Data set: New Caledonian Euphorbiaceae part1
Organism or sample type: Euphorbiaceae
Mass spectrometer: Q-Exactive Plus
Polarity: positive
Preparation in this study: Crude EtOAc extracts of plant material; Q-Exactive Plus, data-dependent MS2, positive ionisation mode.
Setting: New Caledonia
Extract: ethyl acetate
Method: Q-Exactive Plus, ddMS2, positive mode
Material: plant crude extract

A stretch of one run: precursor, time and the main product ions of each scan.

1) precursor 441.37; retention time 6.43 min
#m/z	intensidade
109.1014	999
95.0859	997
121.1013	659
107.0858	510
123.1169	491
81.0704	472
135.1169	467
149.1325	365
133.1012	359
161.1325	325
119.0857	312
69.0705	312
189.1638	310
163.1481	282
147.1165	281
175.1482	273
203.1795	260
137.1324	252
64.0538	244
93.0702	206
177.1635	205
201.1636	205
159.1169	204
145.1014	192
187.1482	192
173.1324	182
105.0701	170
191.1796	166

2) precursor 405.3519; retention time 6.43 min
#m/z	intensidade
405.3518	999
109.1014	748
95.0859	723
255.2106	619
159.1167	428
123.1169	408
121.1013	383
81.0704	364
107.0858	362
173.1324	339
161.1324	312
133.1011	306
135.1168	302
69.0705	286
175.1481	280
119.0857	260
147.1167	254
201.1640	251
225.1636	251
213.1636	246
253.1951	240
189.1635	238
187.1482	237
199.1480	233
241.1951	229
185.1319	227
267.2105	225
215.1792	220

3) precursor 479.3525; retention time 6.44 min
#m/z	intensidade
109.1015	999
133.1013	990
145.1012	977
159.1168	973
95.0859	961
107.0858	884
173.1325	881
121.1013	871
147.1169	767
201.1639	739
119.0858	659
187.1481	641
135.1168	634
199.1482	632
81.0704	609
161.1324	565
171.1168	559
93.0703	516
185.1324	508
105.0703	480
157.1013	472
123.1169	465
213.1637	440
99.0808	428
175.1483	427
69.0705	377
223.1479	346
189.1637	332

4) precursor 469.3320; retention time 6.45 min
#m/z	intensidade
95.0859	999
147.1167	779
161.1323	776
133.1011	764
121.1013	753
109.1014	726
135.1168	650
81.0703	597
107.0858	579
203.1795	520
179.1066	510
123.1170	468
189.1634	450
119.0856	437
205.1223	421
175.1481	396
192.1143	389
159.1164	346
173.1325	338
187.1482	329
201.1633	327
193.1218	321
233.1537	320
149.1326	314
191.1793	306
219.1380	287
451.3219	278
93.0703	276

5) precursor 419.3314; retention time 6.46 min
#m/z	intensidade
419.3301	999
147.1169	763
133.1013	729
109.1016	716
95.0860	692
99.0809	622
159.1171	562
107.0860	556
145.1013	534
121.1014	518
201.1640	483
119.0858	479
173.1327	446
199.1484	433
135.1170	431
213.1641	404
187.1483	403
81.0704	366
185.1327	359
161.1325	348
123.1171	309
171.1170	307
175.1481	266
93.0703	250
215.1793	233
105.0703	228
157.1015	222
267.2110	216

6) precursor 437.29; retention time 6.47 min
#m/z	intensidade
95.0858	999
133.1010	936
109.1013	917
107.0857	891
121.1012	827
147.1167	814
437.2857	698
135.1167	661
159.1167	600
81.0703	594
119.0856	573
175.1478	476
189.1636	466
173.1324	465
161.1324	457
145.1011	449
201.1638	444
123.1169	440
203.1793	388
93.0703	377
187.1478	373
105.0701	341
99.0809	327
149.1322	308
215.1790	294
69.0705	248
213.1642	228
419.3324	216

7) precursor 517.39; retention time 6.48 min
#m/z	intensidade
109.1014	999
95.0860	508
121.1013	502
133.1014	341
135.1168	334
123.1170	313
107.0859	306
93.0703	242
161.1323	241
81.0703	232
159.1169	229
175.1480	206
187.1478	199
99.0809	197
147.1173	196
173.1324	194
185.1327	173
149.1325	120
189.1640	116
67.0547	114
119.0856	105
151.1116	98
145.1010	90
171.1165	87
163.1117	82
105.0701	81
163.1482	80
177.1279	77

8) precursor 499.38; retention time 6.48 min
#m/z	intensidade
109.1014	999
95.0859	912
121.1013	839
81.0704	568
135.1168	499
123.1170	490
107.0858	482
133.1012	450
69.0705	416
99.0808	413
147.1169	382
93.0703	337
149.1325	328
159.1167	279
173.1325	276
119.0858	264
161.1323	238
137.1324	231
97.1015	224
83.0860	216
67.0549	215
175.1478	196
499.3834	196
149.0961	192
139.1116	189
145.1012	189
187.1479	174
189.1636	171

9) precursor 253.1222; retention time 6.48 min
#m/z	intensidade
253.1221	999
235.1115	152
220.0881	53
238.0985	48
211.1116	44
207.1167	42
236.1152	21
63.9629	14
192.0930	13
193.1016	11
155.9746	8
239.1021	7
209.0970	7
221.0920	6
95.0858	5
81.0702	5

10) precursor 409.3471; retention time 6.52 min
#m/z	intensidade
95.0860	999
109.1014	859
121.1014	785
133.1012	659
107.0858	648
135.1169	599
147.1168	586
119.0857	500
189.1638	485
161.1324	466
81.0704	465
187.1481	460
201.1637	447
149.1326	405
85.0653	386
145.1012	380
203.1795	380
123.1169	377
159.1169	358
173.1326	358
175.1483	351
177.1637	330
163.1481	298
93.0703	285
191.1795	278
217.1948	259
205.1950	258
105.0701	253

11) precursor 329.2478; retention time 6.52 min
#m/z	intensidade
135.1169	999
133.1012	384
105.0702	357
107.0859	353
147.1167	334
93.0704	252
121.1014	242
119.0857	203
145.1009	199
213.1633	175
269.2260	149
95.0860	148
91.0546	148
109.1015	146
161.1325	146
81.0705	132
63.9212	128
123.1171	114
173.1326	110
93.0369	109
159.1170	100
131.0854	98
314.0786	94
75.0267	92
199.1476	87
175.1481	83
79.0547	81
69.0705	81

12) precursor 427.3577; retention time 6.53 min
#m/z	intensidade
95.0860	999
109.1015	762
203.1795	648
121.1013	565
107.0858	520
133.1013	509
85.0653	479
189.1638	426
147.1169	415
153.1274	412
135.1169	409
81.0704	385
119.0858	368
161.1325	361
201.1639	343
123.1170	338
217.1952	334
187.1482	332
69.0706	327
163.1482	264
145.1013	257
149.1324	250
177.1638	246
83.0860	241
175.1480	235
105.0701	225
93.0703	208
191.1794	185

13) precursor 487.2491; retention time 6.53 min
#m/z	intensidade
369.1486	999
401.1750	789
354.1250	310
370.1536	252
341.1533	207
402.1781	167
386.1514	158
388.1668	158
358.1565	150
355.1317	125
373.1427	120
326.1295	117
351.1383	108
343.1328	105
298.1351	105
371.1263	90
339.1027	90
178.0496	58
387.1577	57
139.0391	54
283.1112	54
95.0859	42
327.1349	41
325.1214	41
340.1443	39
353.1165	39
311.1062	37
389.1720	37

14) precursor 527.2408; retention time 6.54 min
#m/z	intensidade
318.1591	999
233.0936	408
319.1639	161
275.1042	131
247.1096	54
234.0970	45
63.9928	30
63.9890	28
290.1638	24
527.2409	19
317.1502	17
276.1078	16
95.0859	14

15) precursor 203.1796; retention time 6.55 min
#m/z	intensidade
203.1796	999
147.1168	599
95.0859	502
109.1015	350
133.1013	349
107.0858	341
105.0702	260
121.1014	257
119.0858	236
161.1327	202
81.0704	199
93.0703	135
69.0705	107
175.1483	91
123.1169	88
84.9603	78
135.1169	68
91.0548	67
67.0549	61
148.1200	55
145.1013	46
55.0549	40
83.0860	38
160.1215	36
159.1167	36
146.1048	34
122.1049	30
79.0546	29

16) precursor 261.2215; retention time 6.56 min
#m/z	intensidade
93.0703	999
121.1014	962
107.0859	890
135.1169	869
81.0704	797
261.2213	725
95.0860	700
149.1325	620
243.2108	614
79.0548	583
163.1482	503
67.0549	477
109.1015	434
147.1169	326
145.1013	324
161.1325	324
159.1169	285
119.0857	284
133.1013	277
173.1326	272
105.0702	256
131.0856	249
91.0547	205
187.1483	199
69.0705	184
83.0860	149
55.0549	149
123.1170	146

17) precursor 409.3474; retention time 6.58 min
#m/z	intensidade
95.0859	999
109.1015	768
121.1014	682
107.0858	629
135.1169	603
161.1324	574
187.1481	547
203.1794	517
81.0704	504
85.0653	504
133.1013	485
147.1166	481
201.1640	458
119.0857	445
145.1010	405
123.1170	401
189.1640	386
217.1947	385
149.1326	369
191.1792	321
173.1323	313
163.1484	305
175.1483	297
159.1169	278
105.0702	274
205.1949	272
177.1637	256
93.0702	246

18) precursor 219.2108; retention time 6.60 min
#m/z	intensidade
121.1013	999
135.1168	929
107.0858	687
95.0859	656
81.0704	654
93.0703	619
149.1324	617
219.2105	575
109.1014	469
67.0548	358
163.1480	357
69.0705	278
79.0547	270
123.1169	235
83.0860	183
137.1324	177
55.0549	141
177.1636	127
57.0706	119
97.1015	99
201.1636	96
136.1201	93
161.1323	84
159.1166	81
122.1046	74
145.1012	61
175.0751	57
150.1354	48

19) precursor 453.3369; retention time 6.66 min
#m/z	intensidade
435.3259	999
417.3151	718
95.0858	680
121.1013	637
109.1014	618
147.1168	591
107.0858	516
161.1323	432
133.1010	428
189.1271	425
123.1168	415
81.0703	400
135.1168	370
119.0857	357
159.1166	322
201.1639	286
207.1375	284
173.1324	277
203.1428	267
93.0702	247
149.1324	238
333.2570	226
436.3285	226
189.1633	226
105.0699	213
145.1013	202
69.0703	188
418.3207	187

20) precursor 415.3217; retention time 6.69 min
#m/z	intensidade
95.0860	999
135.1169	897
191.1432	875
121.1014	676
173.1326	647
109.1016	631
177.1275	608
149.1326	579
147.1170	571
159.1169	557
107.0858	500
133.1014	462
81.0705	422
161.1324	421
119.0858	418
205.1587	381
163.1117	343
187.1484	339
195.1382	337
135.0807	332
397.3111	316
145.1013	314
189.1638	306
93.0703	299
123.1172	286
163.1480	280
201.1643	275
177.1636	231

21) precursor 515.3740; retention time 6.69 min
#m/z	intensidade
133.1013	999
109.1015	630
121.1016	597
161.1325	549
107.0860	518
147.1171	509
95.0860	503
187.1484	487
205.1593	457
201.1641	441
159.1173	423
123.1169	403
175.1484	396
135.1169	368
119.0860	359
81.0705	333
173.1328	326
215.1793	307
145.1015	307
189.1642	304
231.1744	282
177.1634	269
93.0704	237
203.1800	226
193.1592	219
149.1327	214
217.1589	213
219.1745	205

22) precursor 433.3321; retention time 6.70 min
#m/z	intensidade
135.1170	999
95.0860	878
121.1014	768
109.1015	748
177.1275	649
107.0859	519
195.1383	513
81.0705	465
133.1013	459
147.1170	370
123.1171	354
149.1326	352
159.1168	349
163.1118	326
93.0703	296
119.0857	284
69.0706	279
181.1221	260
99.0446	211
83.0860	204
161.1323	203
151.1119	162
55.0549	159
145.1010	159
105.0703	157
137.1326	144
101.0601	142
201.1638	140

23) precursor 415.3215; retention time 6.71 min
#m/z	intensidade
95.0859	999
135.1169	835
121.1013	821
159.1168	793
191.1430	791
177.1273	728
173.1327	725
147.1168	724
133.1012	701
107.0858	696
109.1015	690
81.0704	579
149.1325	577
119.0858	540
161.1324	506
145.1012	496
163.1116	489
93.0702	415
201.1640	381
187.1481	375
205.1587	360
123.1170	352
163.1482	342
195.1377	330
189.1637	327
63.9598	276
105.0702	232
69.0705	230

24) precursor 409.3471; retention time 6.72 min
#m/z	intensidade
95.0859	999
121.1013	891
109.1014	817
107.0858	697
81.0704	602
133.1013	564
135.1168	541
147.1167	527
161.1324	504
189.1636	503
119.0857	502
173.1325	414
149.1324	404
123.1168	395
187.1479	375
175.1481	365
69.0705	362
177.1637	356
203.1791	348
201.1640	326
93.0702	300
145.1012	300
163.1479	283
159.1168	282
85.0651	252
105.0703	246
83.0860	216
137.1322	212

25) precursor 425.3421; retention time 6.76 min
#m/z	intensidade
133.1012	999
95.0859	880
121.1013	808
109.1014	791
161.1324	694
201.1637	633
107.0857	623
85.0652	621
135.1168	588
187.1479	578
119.0856	563
147.1167	512
159.1168	499
145.1010	479
81.0703	479
175.1480	419
149.1323	412
123.1169	384
205.1585	371
173.1325	365
189.1636	365
163.1480	358
215.1791	350
69.0704	305
193.1584	276
93.0702	275
407.3297	272
105.0702	268

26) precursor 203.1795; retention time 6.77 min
#m/z	intensidade
203.1794	999
147.1169	745
95.0859	545
133.1012	480
109.1014	423
119.0857	391
107.0858	313
161.1325	299
105.0702	298
121.1012	245
81.0704	204
93.0703	126
69.0705	125
175.1479	114
84.9602	113
123.1170	77
148.1201	63
67.0548	63
145.1011	61
135.1170	56
55.0549	52
91.0546	49
111.9686	48
83.0860	44
97.1016	36
112.9667	34
79.0547	33
96.0891	32

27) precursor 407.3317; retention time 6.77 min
#m/z	intensidade
145.1012	999
201.1637	948
107.0858	848
95.0859	780
187.1481	715
121.1013	688
109.1014	664
133.1012	621
147.1167	610
205.1586	593
161.1324	575
119.0857	572
159.1168	563
407.3305	522
175.1481	468
189.1636	434
85.0653	432
203.1794	416
173.1324	404
215.1793	371
135.1169	369
81.0704	349
163.1481	330
105.0701	312
149.1325	293
199.1481	290
123.1170	255
93.0703	248

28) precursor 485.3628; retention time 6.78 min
#m/z	intensidade
133.1012	999
205.1586	823
95.0859	693
109.1015	598
161.1326	585
121.1013	556
187.1479	547
107.0859	498
201.1638	477
119.0856	474
147.1167	462
85.0653	442
149.1325	438
145.1011	428
175.1480	424
189.1637	404
135.1169	374
159.1166	364
163.1483	364
123.1169	339
163.1113	260
81.0702	255
173.1320	255
193.1590	245
93.0701	240
105.0705	234
203.1794	209
215.1792	201

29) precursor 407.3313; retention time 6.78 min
#m/z	intensidade
145.1011	999
107.0858	905
201.1637	866
95.0859	718
187.1480	635
121.1013	634
109.1014	633
133.1012	610
147.1168	585
161.1324	562
159.1168	520
119.0857	500
205.1586	470
85.0652	463
175.1481	437
173.1324	387
203.1794	378
189.1638	376
135.1168	375
81.0704	340
105.0702	324
215.1794	306
163.1480	299
407.3308	297
149.1325	276
202.1672	263
123.1170	254
199.1479	235

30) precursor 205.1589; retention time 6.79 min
#m/z	intensidade
133.1013	999
105.0703	324
121.1014	185
113.9639	182
145.1013	172
187.1481	148
205.1589	145
119.0857	117
147.1170	110
107.0858	109
161.1324	94
85.0653	91
163.1481	89
63.9077	84
135.1169	77
91.0548	76
159.1169	76
109.1015	75
134.1044	74
93.0702	73
131.9745	69
149.1327	59
95.0860	59
81.0704	54
131.0855	48
163.1116	43
59.0500	41
99.0808	37

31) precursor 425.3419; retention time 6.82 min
#m/z	intensidade
133.1012	999
121.1014	764
85.0653	727
95.0859	709
187.1479	656
109.1014	652
161.1325	608
201.1638	593
107.0858	579
147.1168	519
119.0856	449
159.1170	428
135.1169	414
215.1795	396
145.1014	383
175.1485	371
123.1170	365
205.1596	351
173.1325	327
189.1640	320
149.1324	316
163.1484	279
81.0704	250
407.3302	231
193.1582	227
199.1481	213
203.1789	213
93.0703	211

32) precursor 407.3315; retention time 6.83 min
#m/z	intensidade
95.0859	999
107.0857	940
201.1636	909
109.1014	853
145.1011	852
121.1013	709
161.1323	669
133.1012	652
187.1479	652
147.1166	625
135.1169	526
119.0856	518
81.0704	508
189.1638	490
175.1480	463
159.1165	455
203.1794	447
173.1326	434
123.1171	409
205.1581	409
407.3257	380
149.1325	377
215.1794	369
85.0652	354
163.1483	347
93.0703	283
199.1481	281
105.0703	276

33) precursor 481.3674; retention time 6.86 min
#m/z	intensidade
121.1013	999
109.1015	984
95.0860	974
107.0859	751
201.1637	728
133.1013	686
81.0704	620
145.1013	609
147.1168	595
119.0857	559
161.1326	526
159.1169	490
123.1170	487
135.1168	481
187.1483	446
173.1325	421
176.1427	416
63.9075	373
189.1637	359
105.0701	349
93.0702	327
199.1477	319
175.1485	318
149.1324	316
69.0706	277
213.1638	261
163.1486	261
203.1792	258

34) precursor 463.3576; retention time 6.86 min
#m/z	intensidade
95.0860	999
159.1169	874
109.1015	867
173.1325	825
107.0858	799
121.1013	793
133.1013	781
161.1325	710
145.1012	679
187.1482	660
119.0858	657
201.1639	647
81.0704	616
147.1168	597
215.1794	586
213.1640	554
69.0705	534
135.1170	520
291.2108	509
93.0704	505
403.3361	500
105.0702	461
199.1481	437
157.1012	398
225.1637	393
185.1324	386
171.1167	380
463.3597	367

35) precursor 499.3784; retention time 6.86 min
#m/z	intensidade
133.1013	999
95.0860	982
147.1168	973
107.0858	881
109.1015	858
161.1327	822
123.1170	732
81.0704	671
121.1014	647
119.0857	626
135.1169	559
159.1169	539
145.1011	470
105.0702	462
93.0703	417
187.1485	367
173.1328	366
201.1639	345
64.0077	337
199.1487	324
185.1320	297
189.1638	284
171.1167	279
227.1795	278
137.1326	277
175.1477	275
163.1481	271
149.1325	257

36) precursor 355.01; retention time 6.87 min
#m/z	intensidade
355.0135	999
339.9901	367
340.9937	37
266.9975	13
322.9866	8
311.9955	7
308.8994	5

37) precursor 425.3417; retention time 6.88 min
#m/z	intensidade
95.0860	999
109.1015	928
133.1012	758
107.0859	706
121.1013	705
161.1325	632
135.1169	621
147.1168	533
81.0704	503
201.1640	490
119.0858	488
123.1170	460
187.1484	448
159.1167	419
85.0653	398
189.1639	384
175.1483	372
149.1326	358
83.0861	335
97.1015	332
145.1012	322
173.1326	314
105.0702	298
215.1794	294
69.0704	288
203.1797	288
163.1482	281
205.1589	265

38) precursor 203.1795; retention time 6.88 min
#m/z	intensidade
203.1795	999
147.1169	561
95.0860	492
121.1014	378
107.0859	374
109.1015	350
133.1012	296
81.0704	218
119.0857	194
93.0703	185
161.1325	156
105.0702	150
69.0705	76
175.1483	70
135.1169	66
67.0549	64
123.1169	62
63.9700	58
148.1200	54
91.0547	54
79.0548	39
83.0862	33
96.0891	30
55.0548	26
134.1047	24
84.9601	23
108.0892	23
122.1048	22

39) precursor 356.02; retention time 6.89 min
#m/z	intensidade
339.9901	999
356.0169	986
341.9872	843
340.9936	352
266.9978	31
268.9948	28
313.9929	27
322.9865	25
311.9944	22
324.9850	12

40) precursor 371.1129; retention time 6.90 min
#m/z	intensidade
217.0495	999
167.0702	971
107.0494	772
123.0442	245
299.0912	191
79.0547	143
293.0807	126
124.0521	122
217.0855	117
161.0596	95
63.9516	74
218.0531	68
279.0645	67
125.0600	61
265.0856	60
152.0470	49
168.0733	48
247.0758	46
325.1068	46
353.1034	44
338.0774	44
307.0592	42
261.0763	37
310.0847	36
311.0905	35
173.0597	35
249.0915	34
278.0567	33

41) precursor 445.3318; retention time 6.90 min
#m/z	intensidade
121.1013	999
85.0653	697
147.1168	615
95.0859	614
107.0858	585
109.1013	573
133.1012	507
149.1325	488
123.1170	472
135.1169	433
187.1482	421
81.0704	408
175.1481	392
145.1009	375
173.1326	370
161.1325	366
159.1169	364
201.1635	353
119.0855	330
189.1636	320
213.1639	312
215.1795	297
69.0705	268
409.3103	267
231.1749	266
125.0962	260
163.1482	260
241.1948	238

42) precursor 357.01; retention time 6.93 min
#m/z	intensidade
357.0113	999
341.9876	391
340.9944	53
342.9915	33
95.0860	27
81.0705	19
109.1016	14
107.0861	13
67.0550	13
121.1013	13
153.0552	12
268.9960	11
279.0660	10
93.0704	10
69.0705	9
313.9940	9
123.1174	5
83.0861	5
161.1332	5
324.9846	5

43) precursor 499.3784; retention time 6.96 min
#m/z	intensidade
109.1015	999
95.0860	849
135.1170	803
121.1014	797
107.0860	617
123.1171	592
133.1014	548
159.1170	532
81.0705	509
147.1170	490
499.3816	406
149.1326	381
161.1327	370
119.0859	359
99.0810	355
177.1277	318
63.9304	312
173.1329	310
175.1484	300
69.0705	298
189.1640	295
149.0962	272
145.1013	268
163.1484	263
93.0705	257
187.1485	227
137.1324	220
215.1793	207

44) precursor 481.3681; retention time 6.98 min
#m/z	intensidade
109.1015	999
121.1015	771
95.0860	751
147.1169	609
133.1013	601
135.1170	596
107.0859	595
119.0857	490
81.0705	484
159.1170	463
161.1326	457
145.1013	436
123.1169	428
175.1486	377
187.1483	363
201.1639	357
173.1326	344
149.1326	321
189.1642	317
199.1484	301
69.0705	290
93.0703	284
171.1166	259
213.1637	244
185.1328	244
105.0704	226
63.9653	220
99.0808	212

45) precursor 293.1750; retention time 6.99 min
#m/z	intensidade
181.0496	999
177.0911	343
137.0598	310
163.0754	281
191.0704	263
275.1643	172
247.1693	137
55.0550	123
97.1017	119
293.1747	106
191.1067	86
69.0706	86
83.0859	83
95.0860	76
257.1539	75
147.0804	74
81.0705	65
57.0706	63
182.0530	60
205.0859	59
175.0751	51
179.0699	45
189.0915	41
109.1017	41
203.1071	41
161.0963	39
121.1016	39
177.0550	37

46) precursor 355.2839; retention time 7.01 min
#m/z	intensidade
355.2823	999
95.0860	685
81.0704	643
109.1015	493
67.0549	383
69.0705	357
121.1014	352
83.0861	306
123.1171	287
97.1017	253
339.9899	243
107.0859	233
133.1014	225
245.2265	218
135.1169	207
161.1325	200
93.0703	196
149.1326	191
147.1167	184
57.0706	178
308.9004	172
119.0858	154
137.1328	137
175.1484	135
55.0550	126
105.0702	122
163.1483	121
263.2368	117

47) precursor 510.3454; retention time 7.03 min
#m/z	intensidade
60.0453	999
478.3184	474
282.2802	211
179.0346	178
300.2908	112
479.3217	100
163.0395	77
89.0606	64
56.0505	37
264.2702	36
270.2809	35
95.0862	34
220.0617	33
74.0609	30
83.0864	27
283.2833	27
81.0708	25
252.2701	24
57.0708	22
109.1017	22
133.0864	21
69.0708	21
460.3090	21
97.1021	20
449.2378	16
67.0552	16
301.2960	15
71.0865	15

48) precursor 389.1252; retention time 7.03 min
#m/z	intensidade
161.0604	999
373.9526	644
273.0768	500
217.0504	314
187.0397	304
155.0711	230
205.0504	217
167.0712	195
189.0552	192
123.0448	177
140.0477	159
107.0499	131
274.0805	122
293.0817	96
227.0718	92
95.0862	88
374.9562	85
121.1019	76
162.0639	65
81.0707	64
91.0550	64
321.0768	62
95.0499	56
107.0863	53
69.0707	53
109.1021	51
79.0549	48
275.0729	30

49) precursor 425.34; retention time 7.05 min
#m/z	intensidade
95.0861	999
109.1017	818
121.1016	801
133.1015	722
107.0861	705
161.1328	671
135.1172	669
147.1171	623
149.1328	551
189.1641	532
81.0706	509
119.0860	473
123.1172	430
175.1486	393
203.1797	379
163.1485	376
69.0706	370
83.0862	309
201.1644	281
159.1171	278
187.1485	278
93.0705	269
177.1640	220
191.1797	218
105.0704	214
173.1329	210
145.1016	205
137.1329	204

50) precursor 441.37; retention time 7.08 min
#m/z	intensidade
81.0705	999
121.1015	853
95.0860	665
133.1014	652
107.0860	581
159.1170	491
175.1485	490
109.1016	455
161.1328	433
201.1642	430
135.1171	429
93.0703	374
145.1012	353
119.0859	351
147.1170	345
149.1326	337
293.2260	318
187.1484	307
311.2370	288
173.1327	285
105.0703	267
163.1481	264
189.1641	249
199.1482	247
123.1172	237
185.1332	235
137.0964	188
219.1740	167

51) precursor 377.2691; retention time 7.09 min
#m/z	intensidade
93.0704	999
81.0704	998
95.0860	843
67.0549	769
107.0859	745
121.1014	681
79.0548	678
135.1169	648
149.1325	385
109.1015	384
119.0857	354
133.1013	327
131.0857	282
261.2213	281
69.0705	276
105.0702	274
91.0547	268
89.0603	241
55.0550	239
159.1171	212
145.1011	193
161.1322	192
173.1326	190
147.1168	180
83.0860	150
117.0701	135
163.1483	127
123.1169	120
